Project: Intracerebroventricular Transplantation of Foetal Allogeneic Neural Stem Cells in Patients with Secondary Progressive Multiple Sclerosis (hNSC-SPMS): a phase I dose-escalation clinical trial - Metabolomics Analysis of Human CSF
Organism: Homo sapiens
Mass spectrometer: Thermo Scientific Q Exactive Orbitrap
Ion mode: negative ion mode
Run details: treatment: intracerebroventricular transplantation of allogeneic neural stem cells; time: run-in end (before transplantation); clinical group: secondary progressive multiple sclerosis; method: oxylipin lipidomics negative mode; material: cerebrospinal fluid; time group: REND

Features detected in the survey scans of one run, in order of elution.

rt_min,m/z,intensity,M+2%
0.31,155.071,2.3e4,-
0.31,283.265,2.6e4,-
0.32,256.121,2.8e4,-
0.33,244.120,3.1e4,-
0.33,237.099,3.0e4,-
0.33,135.067,2.9e4,-
0.33,167.019,2.2e4,-
0.33,215.053,2.8e4,-
0.33,186.067,2.6e4,-
0.35,172.051,4.6e4,-
0.35,158.035,3.5e4,-
0.35,242.105,3.4e4,-
0.35,181.061,3.0e4,-
0.35,167.057,2.6e4,-
0.35,249.100,2.3e4,-
0.35,157.051,1.3e5,-
0.35,190.062,4.8e4,-
0.35,203.057,3.7e4,-
0.35,200.094,2.8e4,-
0.35,200.057,2.8e4,-
0.35,159.030,2.7e4,-
0.35,129.045,2.7e4,-
0.35,195.088,2.6e4,-
0.35,240.089,2.5e4,-
0.35,117.045,2.4e4,-
0.35,212.094,2.3e4,-
0.35,271.974,2.3e4,-
0.36,201.078,7.4e4,-
0.36,173.046,6.2e4,-
0.36,150.030,5.9e4,-
0.36,188.057,3.5e4,-
0.36,204.089,3.5e4,-
0.36,174.077,2.6e4,-
0.36,144.922,2.5e4,-
0.36,181.073,2.4e4,-
0.36,177.041,2.3e4,-
0.36,153.030,2.3e4,-
0.37,136.051,2.8e5,-
0.37,164.046,1.1e5,-
0.37,149.035,4.6e4,-
0.37,151.062,4.1e4,-
0.37,168.041,3.3e4,-
0.37,129.030,3.2e4,-
0.37,162.030,2.9e4,-
0.37,143.035,2.6e4,-
0.37,147.030,2.6e4,-
0.37,223.084,2.4e4,-
0.37,243.100,2.4e4,-
0.37,743.141,2.3e4,-
0.37,185.949,2.2e4,-
0.37,199.072,2.1e4,-
0.37,122.035,3.0e5,-
0.37,119.034,1.7e5,-
0.37,175.062,1.6e5,-
0.37,107.035,1.4e5,-
0.37,137.035,1.2e5,-
0.37,149.046,1.1e5,-
0.37,178.062,8.4e4,-
0.37,202.073,7.1e4,-
0.37,123.019,6.9e4,-
0.37,205.073,6.9e4,-
0.37,138.030,6.3e4,-
0.37,193.073,5.9e4,-
0.37,142.040,5.0e4,-
0.37,214.073,4.9e4,-
0.37,190.073,4.1e4,-
0.37,198.078,4.0e4,-
0.37,217.073,4.0e4,-
0.37,199.062,3.6e4,-
0.37,208.073,3.6e4,-
0.37,182.057,3.3e4,-
0.37,220.084,3.0e4,-
0.37,218.104,2.8e4,-
0.37,218.068,2.7e4,-
0.37,169.051,2.6e4,-
0.37,170.056,2.5e4,-
0.37,244.084,2.5e4,-
0.37,135.030,2.5e4,-
0.37,241.084,2.3e4,-
0.38,163.062,2.6e5,-
0.38,189.078,1.2e5,-
0.38,160.051,1.2e5,-
0.38,152.046,1.0e5,-
0.38,107.043,9.3e4,-
0.38,187.062,9.2e4,-
0.38,161.046,7.1e4,-
0.38,191.057,6.3e4,-
0.38,179.057,6.1e4,-
0.38,186.078,6.0e4,-
0.38,126.030,5.5e4,-
0.38,176.046,5.3e4,-
0.38,135.019,3.7e4,-
0.38,116.034,3.7e4,-
0.38,183.067,3.6e4,-
0.38,231.089,3.3e4,-
0.38,167.046,3.2e4,-
0.38,194.057,3.1e4,-
0.38,180.041,2.8e4,-
0.38,131.043,2.7e4,-
0.38,112.050,2.5e4,-
0.38,221.068,2.5e4,-
0.38,263.115,2.4e4,-
0.39,140.046,1.0e5,-
0.39,137.046,4.0e4,-
0.39,158.072,3.5e4,-
0.39,213.078,3.4e4,-
0.39,165.019,3.2e4,-
0.39,246.100,2.7e4,-
0.39,210.078,2.4e4,-
0.39,242.056,2.2e4,-
0.39,132.019,2.1e4,-
0.39,133.051,1.1e5,-
0.39,146.035,8.8e4,-
0.39,216.089,5.4e4,-
0.39,120.019,4.5e4,-
0.39,228.089,4.4e4,-
0.39,245.104,3.4e4,-
0.39,149.054,2.8e4,-
0.39,257.958,2.6e4,-
0.39,160.062,2.2e4,-
0.40,145.051,1.8e5,-
0.40,172.062,5.0e4,-
0.40,104.042,3.8e4,-
0.40,230.105,3.6e4,-
0.40,259.999,3.5e4,-
0.40,232.084,3.3e4,-
0.40,274.132,2.3e4,-
0.40,138.906,2.3e4,-
0.40,121.059,2.2e4,-
0.41,260.116,3.1e4,-
0.41,184.062,2.8e4,-
0.41,216.853,2.6e4,-
0.41,108.056,2.6e4,-
0.41,162.078,2.3e4,-
0.41,196.072,2.8e4,-
0.41,213.088,2.5e4,-
0.41,215.129,2.2e4,-
0.42,232.120,2.7e4,-
0.42,192.936,2.4e4,-
0.42,186.865,2.3e4,-
0.43,227.094,2.5e4,-
0.45,219.125,3.0e4,-
0.45,251.115,2.8e4,-
0.45,261.851,2.3e4,-
0.45,232.109,2.8e4,-
0.46,249.136,2.6e4,-
0.46,226.024,2.5e4,-
0.46,223.120,2.5e4,-
0.46,141.055,2.4e4,-
0.46,256.121,2.4e4,-
0.47,231.125,3.1e4,-
0.47,166.087,2.8e4,-
0.47,280.869,2.5e4,-
0.47,420.842,2.4e4,-
0.47,252.997,2.3e4,-
0.48,125.898,2.6e4,-
0.48,208.953,2.4e4,-
0.48,170.833,2.4e4,-
0.48,594.124,2.8e4,-
0.48,301.025,2.4e4,-
0.48,144.923,2.4e4,-
0.48,334.880,2.4e4,-
0.48,190.873,2.3e4,-
0.48,297.901,2.2e4,-
0.49,202.108,2.6e4,-
0.49,258.916,2.3e4,-
0.49,170.082,2.3e4,-
0.50,140.082,3.0e4,-
0.50,261.136,2.8e4,-
0.50,257.995,2.5e4,-
0.50,225.008,2.3e4,-
0.50,227.913,2.2e4,-
0.50,225.124,2.7e4,-
0.50,210.125,2.4e4,-
0.50,272.995,2.2e4,-
0.51,176.092,3.6e4,-
0.51,211.109,2.7e4,-
0.51,223.109,2.3e4,-
0.52,234.125,3.2e4,-
0.52,244.120,2.3e4,-
0.52,210.950,3.2e4,-
0.52,128.071,2.8e4,-
0.53,154.983,8.3e4,-
0.53,146.970,7.7e4,-
0.53,184.097,3.0e4,-
0.54,273.911,5.9e4,-
0.54,421.837,4.9e4,-
0.54,189.008,4.3e4,-
0.54,305.927,4.3e4,-
0.54,178.948,3.9e4,-
0.54,289.923,3.8e4,-
0.54,267.875,3.1e4,-
0.54,278.908,8.2e4,-
0.54,529.091,7.6e4,-
0.54,434.867,6.1e4,-
0.54,400.938,6.0e4,-
0.54,331.001,4.4e4,-
0.54,330.949,4.4e4,-
0.54,280.905,4.3e4,-
0.54,197.005,4.0e4,-
0.54,212.005,3.8e4,-
0.54,271.957,3.1e4,-
0.54,347.928,2.9e4,-
0.55,275.958,2.7e5,-
0.55,290.934,1.9e5,-
0.55,276.954,1.4e5,-
0.55,217.020,1.4e5,-
0.55,136.939,1.4e5,-
0.55,516.898,1.3e5,49
0.55,286.958,1.1e5,-
0.55,390.917,8.0e4,-
0.55,247.911,7.7e4,-
0.55,376.911,7.0e4,-
0.55,405.864,6.7e4,-
0.55,470.904,6.2e4,-
0.55,229.020,4.8e4,-
0.55,260.942,4.8e4,-
0.55,416.910,4.7e4,-
0.55,300.973,4.5e4,-
0.55,607.040,4.4e4,-
0.55,266.886,4.3e4,-
0.55,332.963,4.3e4,-
0.55,290.941,4.0e4,-
0.55,519.844,3.7e4,-
0.55,363.889,3.7e4,-
0.55,185.030,3.5e4,-
0.55,230.909,3.3e4,-
0.55,161.979,3.3e4,-
0.55,292.930,3.1e4,-
0.55,300.006,3.0e4,-
0.55,203.004,3.1e5,-
0.55,114.987,3.1e5,16
0.55,389.887,2.8e5,26
0.55,129.003,2.3e5,-
0.55,418.890,1.9e5,-
0.55,472.925,1.6e5,-
0.55,120.954,1.5e5,-
0.55,502.918,1.3e5,-
0.55,208.961,1.2e5,-
0.55,255.980,1.2e5,-
0.55,126.988,1.1e5,-
0.55,256.964,1.1e5,-
0.55,503.868,9.2e4,-
0.55,473.926,9.1e4,-
0.55,421.888,7.4e4,-
0.55,253.964,7.2e4,-
0.55,224.032,7.0e4,-
0.55,498.941,6.2e4,-
0.55,247.031,6.2e4,-
0.55,500.940,5.7e4,-
0.55,280.913,5.7e4,-
0.55,118.965,5.4e4,-
0.55,422.887,5.3e4,-
0.55,308.906,5.2e4,-
0.55,308.886,5.2e4,-
0.55,504.870,5.1e4,-
0.55,401.951,5.0e4,-
0.55,205.002,4.9e4,-
0.55,315.006,4.8e4,-
0.55,201.025,4.6e4,-
0.55,530.092,4.4e4,-
0.55,499.942,4.2e4,-
0.55,344.888,4.2e4,-
0.55,302.914,4.2e4,-
0.55,218.967,3.8e4,-
0.55,361.943,3.8e4,-
0.55,261.047,3.6e4,-
0.55,391.918,3.5e4,-
0.55,318.983,3.5e4,-
0.55,287.970,3.4e4,-
0.55,316.967,3.1e4,-
0.55,392.914,3.1e4,-
0.55,257.978,2.8e4,-
0.56,131.983,3.0e5,-
0.56,171.014,2.8e5,15
0.56,322.942,2.7e5,-
0.56,384.961,2.6e5,32
0.56,500.921,2.4e5,-
0.56,284.996,2.2e5,34
0.56,164.934,2.0e5,-
0.56,358.945,1.9e5,-
0.56,231.916,1.5e5,-
0.56,501.921,1.4e5,-
0.56,216.969,1.2e5,-
0.56,361.892,1.1e5,-
0.56,314.970,1.1e5,-
0.56,474.923,1.0e5,-
0.56,278.925,9.6e4,-
0.56,420.889,9.3e4,-
0.56,316.985,9.1e4,-
0.56,139.983,8.7e4,-
0.56,294.947,8.7e4,-
0.56,360.942,8.5e4,-
0.56,269.960,7.5e4,-
0.56,390.934,7.3e4,-
0.56,102.987,7.2e4,-
0.56,265.878,7.1e4,-
0.56,426.919,6.9e4,-
0.56,142.983,6.6e4,-
0.56,184.903,6.5e4,-
0.56,398.976,6.5e4,-
0.56,313.922,6.1e4,-
0.56,243.036,5.6e4,-
0.56,122.951,5.5e4,-
0.56,260.919,5.2e4,-
0.56,297.878,4.9e4,-
0.56,266.925,4.7e4,-
0.56,532.870,4.5e4,-
0.56,325.889,4.4e4,-
0.56,310.986,4.4e4,-
0.56,427.920,4.3e4,-
0.56,460.868,3.7e4,-
0.56,428.917,3.3e4,-
0.56,488.902,3.2e4,-
0.56,220.924,2.8e4,-
0.56,276.914,2.6e5,53
0.56,307.907,1.6e5,-
0.56,302.930,1.2e5,-
0.56,289.949,1.1e5,-
0.56,294.880,1.1e5,-
0.56,458.870,1.0e5,-
0.56,155.978,9.7e4,-
0.56,164.944,9.5e4,-
0.56,234.935,9.2e4,-
0.56,200.989,9.1e4,-
0.56,359.946,8.8e4,-
0.56,243.980,7.6e4,-
0.56,279.912,6.1e4,-
0.56,459.871,6.0e4,-
0.56,276.961,6.0e4,-
0.56,260.951,5.4e4,-
0.56,378.908,5.0e4,-
0.56,236.933,4.9e4,-
0.56,369.960,4.9e4,-
0.56,296.877,4.6e4,-
0.57,239.115,1.5e5,-
0.57,426.932,1.5e5,-
0.57,457.875,1.3e5,-
0.57,232.923,1.1e5,-
0.57,412.876,8.0e4,-
0.57,338.967,7.8e4,-
0.57,452.948,7.8e4,-
0.57,427.933,6.9e4,-
0.57,540.915,6.1e4,-
0.57,175.968,5.7e4,-
0.57,382.924,4.3e4,-
0.57,381.928,4.3e4,-
0.57,216.995,3.9e4,-
0.57,204.005,3.5e4,-
0.57,455.929,3.5e4,-
0.57,680.057,3.0e4,-
0.58,343.894,1.9e5,-
0.58,356.924,7.5e4,-
0.58,312.952,6.9e4,-
0.58,532.020,3.3e4,-
0.58,411.881,3.1e5,-
0.58,292.975,2.0e5,-
0.58,216.937,1.7e5,-
0.58,242.943,1.7e5,-
0.58,380.939,1.4e5,-
0.58,440.884,1.4e5,-
0.58,360.962,1.2e5,-
0.58,310.931,1.0e5,-
0.58,479.869,1.0e5,-
0.58,428.949,1.0e5,-
0.58,508.871,9.7e4,-
0.58,285.008,8.0e4,-
0.58,659.892,7.3e4,-
0.58,193.926,6.5e4,-
0.58,173.030,6.5e4,-
0.58,192.928,5.5e4,-
0.59,748.871,2.8e5,-
0.59,297.901,2.1e5,-
0.59,258.916,2.0e5,-
0.59,406.967,1.9e5,-
0.59,501.863,1.6e5,-
0.59,378.918,1.6e5,-
0.59,682.882,1.4e5,-
0.59,329.902,1.4e5,-
0.59,254.926,1.2e5,-
0.59,338.980,1.1e5,-
0.59,547.856,9.8e4,-
0.59,446.906,9.5e4,-
0.59,750.870,8.6e4,-
0.59,154.995,6.5e4,-
0.59,507.875,6.2e4,-
0.59,463.041,5.4e4,-
0.59,342.873,5.2e4,-
0.59,171.001,5.2e4,-
0.59,290.971,5.1e4,-
0.59,526.864,4.6e4,-
0.59,171.027,3.1e5,-
0.59,397.889,2.6e5,-
0.59,462.878,2.0e5,-
0.59,433.875,1.8e5,-
0.59,598.853,1.7e5,-
0.59,530.866,1.6e5,-
0.59,569.850,1.6e5,-
0.59,666.841,1.4e5,-
0.59,396.891,1.3e5,-
